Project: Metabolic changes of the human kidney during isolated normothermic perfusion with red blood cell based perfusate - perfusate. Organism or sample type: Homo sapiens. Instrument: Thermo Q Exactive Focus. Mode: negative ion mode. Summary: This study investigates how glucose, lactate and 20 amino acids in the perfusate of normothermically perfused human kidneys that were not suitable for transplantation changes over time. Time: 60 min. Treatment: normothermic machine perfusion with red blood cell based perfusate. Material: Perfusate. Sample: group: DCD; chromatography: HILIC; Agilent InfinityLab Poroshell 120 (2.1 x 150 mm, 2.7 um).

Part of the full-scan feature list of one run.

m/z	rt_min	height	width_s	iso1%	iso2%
89.042	5.47	5.5e4	5	-	-
89.007	5.47	3.4e4	4	-	-
89.003	5.48	1.8e5	2	-	-
89.008	5.48	3.5e4	2	-	-
148.980	5.49	1.6e5	67	-	-
115.921	5.50	1.4e5	48	-	-
214.946	5.50	7.5e4	38	-	-
248.080	5.50	3.2e4	25	-	-
180.059	5.50	1.9e5	42	-	-
89.047	5.51	2.7e5	3	-	-
346.944	5.51	3.7e4	38	-	-
323.057	5.51	3.7e4	17	-	-
118.927	5.52	3.7e4	13	-	-
378.106	5.53	3.7e4	13	-	-
228.045	5.53	3.1e4	12	-	-
89.005	5.54	4.0e4	2	-	-
174.056	5.54	3.4e4	25	-	-
213.004	5.54	1.2e5	55	-	-
377.113	5.54	7.0e4	35	-	-
92.034	5.54	4.6e4	4	-	-
211.008	5.54	3.1e4	34	-	-
313.051	5.55	8.4e4	43	-	-
270.975	5.55	6.4e4	35	-	-
89.006	5.55	5.6e4	1	-	-
134.031	5.55	4.4e4	33	-	-
188.949	5.55	2.5e5	46	-	-
125.001	5.55	1.2e5	49	-	-
152.035	5.55	6.0e4	164	-	-
276.135	5.55	5.5e4	18	-	-
91.031	5.55	3.9e4	39	-	-
161.108	5.56	1.2e5	267	-	-
163.008	5.56	4.4e4	104	-	-
289.985	5.56	4.0e4	32	-	-
140.009	5.56	3.3e4	86	-	-
159.075	5.56	8.3e4	267	-	-
156.056	5.56	3.3e4	8	-	-
167.837	5.57	1.4e5	127	-	-
202.041	5.57	1.1e5	40	-	-
183.934	5.57	7.5e4	142	-	-
488.123	5.57	3.0e4	10	-	-
135.027	5.58	1.5e5	46	-	-
172.088	5.58	1.4e5	283	14	-
215.074	5.58	3.0e4	37	-	-
115.021	5.58	2.5e5	54	-	-
149.108	5.59	2.6e5	340	-	-
224.104	5.59	3.7e4	51	-	-
333.131	5.59	3.7e4	90	-	-
139.016	5.59	3.6e4	12	-	-
205.052	5.59	3.4e4	16	-	-
288.986	5.59	2.9e5	44	-	-
287.989	5.59	8.4e4	36	-	-
392.959	5.59	3.2e4	17	-	-
292.923	5.59	3.1e4	20	-	-
151.043	5.60	3.2e4	37	-	-
217.012	5.61	1.2e5	39	-	-
92.034	5.61	3.7e4	2	-	-
216.880	5.62	2.4e5	147	-	-
133.031	5.62	9.2e4	85	-	-
158.956	5.62	9.1e4	244	-	-
162.913	5.62	4.8e4	50	-	-
221.012	5.63	1.7e5	40	-	-
89.047	5.64	2.8e5	3	-	-
89.003	5.64	1.7e5	3	-	-
137.072	5.64	5.5e4	262	-	-
171.085	5.64	4.2e4	28	-	-
925.705	5.64	4.1e4	32	-	-
118.927	5.64	3.6e4	2	-	-
173.829	5.64	3.0e4	13	-	-
207.139	5.64	3.0e4	16	-	-
89.002	5.66	2.8e5	9	-	-
169.834	5.66	1.7e5	143	-	-
181.060	5.66	4.3e4	16	-	-
147.056	5.66	4.3e4	43	-	-
89.006	5.66	4.9e4	4	-	-
126.998	5.66	4.6e4	40	-	-
192.998	5.66	3.2e4	42	-	-
174.040	5.67	5.6e4	49	-	-
249.078	5.67	4.0e4	45	-	-
212.008	5.67	3.3e4	32	-	-
186.923	5.67	4.4e4	21	-	-
89.001	5.68	2.1e5	4	-	-
218.876	5.69	1.4e5	145	-	-
251.115	5.69	7.5e4	45	-	-
253.119	5.69	7.0e4	39	-	-
131.061	5.69	5.4e4	219	-	-
171.831	5.69	9.2e4	134	-	-
191.107	5.69	4.2e4	126	-	-
144.066	5.69	3.7e4	30	-	-
89.042	5.70	4.2e4	10	-	-
145.050	5.71	7.3e4	80	-	-
157.872	5.71	3.1e4	4	-	-
89.047	5.71	2.2e5	2	-	-
92.034	5.71	4.4e4	6	-	-
151.061	5.72	1.2e5	66	-	-
114.024	5.72	4.7e4	24	-	-
89.047	5.73	2.7e5	3	-	-
174.002	5.73	2.5e5	64	-	-
164.091	5.73	5.4e4	247	-	-
188.049	5.73	5.0e4	3	-	-
245.093	5.73	4.3e4	27	-	-
89.047	5.75	2.2e5	1	-	-
258.997	5.75	4.8e4	44	-	-
194.993	5.75	3.3e4	36	-	-
162.982	5.77	7.1e4	484	-	-
89.047	5.78	2.4e5	6	-	-
243.968	5.78	8.6e4	48	-	-
215.138	5.78	5.6e4	247	-	-
89.002	5.80	2.2e5	6	-	-
319.152	5.81	4.5e4	196	-	-
92.034	5.81	4.3e4	6	-	-
186.975	5.82	3.7e4	11	-	-
89.002	5.83	2.1e5	2	-	-
150.112	5.83	3.1e4	44	-	-
105.019	5.83	4.6e4	49	-	-
241.030	5.83	4.2e4	30	-	-
117.019	5.85	3.9e4	57	-	-
89.003	5.85	1.0e5	3	-	-
222.107	5.86	3.0e4	60	-	-
89.001	5.87	1.8e5	4	-	-
349.074	5.87	1.9e5	209	-	-
180.078	5.87	5.9e4	226	-	-
89.006	5.87	4.2e4	3	-	-
92.034	5.87	4.0e4	2	-	-
285.270	5.87	3.3e4	22	-	-
118.927	5.90	4.0e4	15	-	-
89.048	5.92	1.2e5	1	-	-
89.047	5.94	2.1e5	7	-	-
228.205	5.95	3.8e4	251	-	-
257.239	5.96	4.8e4	220	-	-
118.927	5.96	3.8e4	9	-	-
204.924	5.96	3.5e4	40	-	-
89.046	5.97	9.4e4	2	-	-
92.034	5.97	4.0e4	3	-	-
89.047	6.03	1.5e5	2	-	-
89.003	6.03	1.1e5	1	-	-
209.129	6.03	3.2e4	77	-	-
89.007	6.04	3.6e4	6	-	-
147.004	6.05	4.3e4	153	-	-
89.046	6.06	1.5e5	4	-	-
89.003	6.06	8.6e4	5	-	-
89.002	6.07	1.5e5	6	-	-
92.034	6.08	5.1e4	9	-	-
89.047	6.11	1.3e5	2	-	-
119.947	6.13	2.0e5	103	-	-
105.019	6.15	4.1e4	4	-	-
89.001	6.16	1.3e5	4	-	-
157.011	6.16	9.6e4	117	-	-
89.046	6.17	1.3e5	1	-	-
134.080	6.17	4.0e4	230	-	-
89.002	6.18	1.1e5	2	-	-
89.001	6.20	1.2e5	2	-	-
132.012	6.22	7.9e4	49	-	-
105.019	6.22	4.0e4	2	-	-
92.034	6.22	4.4e4	11	-	-
89.047	6.24	1.2e5	3	-	-
89.047	6.26	1.1e5	4	-	-
171.947	6.27	4.1e4	91	-	-
135.093	6.28	6.1e4	249	-	-
89.001	6.31	1.0e5	3	-	-
105.019	6.31	4.1e4	5	-	-
89.047	6.35	1.0e5	8	-	-
105.019	6.36	4.2e4	4	-	-
89.002	6.39	1.0e5	5	-	-
326.099	6.39	7.3e4	38	-	-
89.001	6.41	9.7e4	3	-	-
105.019	6.42	4.3e4	6	-	-
92.034	6.44	4.5e4	8	-	-
89.001	6.47	8.5e4	2	-	-
264.107	6.48	3.7e4	26	-	-
263.103	6.50	2.3e5	41	-	-
105.019	6.50	4.3e4	4	-	-
247.892	6.51	4.5e4	122	-	-
215.053	6.52	3.4e4	10	-	-
126.905	6.55	4.2e4	273	-	-
245.894	6.62	2.7e5	132	-	-
155.874	6.62	6.1e4	101	-	-
105.019	6.62	4.3e4	4	-	-
193.071	6.63	4.3e4	45	-	-
89.002	6.66	7.5e4	10	-	-
215.053	6.67	4.0e4	7	-	-
105.019	6.67	4.2e4	3	-	-
96.986	6.68	8.9e4	326	-	-
200.061	6.69	7.5e4	43	-	-
89.003	6.70	4.8e4	2	-	-
105.019	6.73	4.3e4	5	-	-
215.053	6.73	3.7e4	2	-	-
217.878	6.74	4.5e4	116	-	-
104.043	6.77	1.2e5	41	-	-
89.047	6.79	5.3e4	12	-	-
185.043	6.80	5.8e4	35	-	-
207.089	6.80	3.2e4	73	-	-
202.061	6.80	3.1e4	48	-	-
176.983	6.83	3.3e4	83	-	-
143.035	6.85	1.1e5	16	-	-
89.002	6.85	5.9e4	13	-	-
283.103	6.90	5.5e4	28	-	-
192.856	7.06	7.3e4	187	-	-
554.346	7.08	3.6e4	20	31	-
89.002	7.15	3.8e4	2	-	-
276.077	7.16	1.0e5	47	-	-
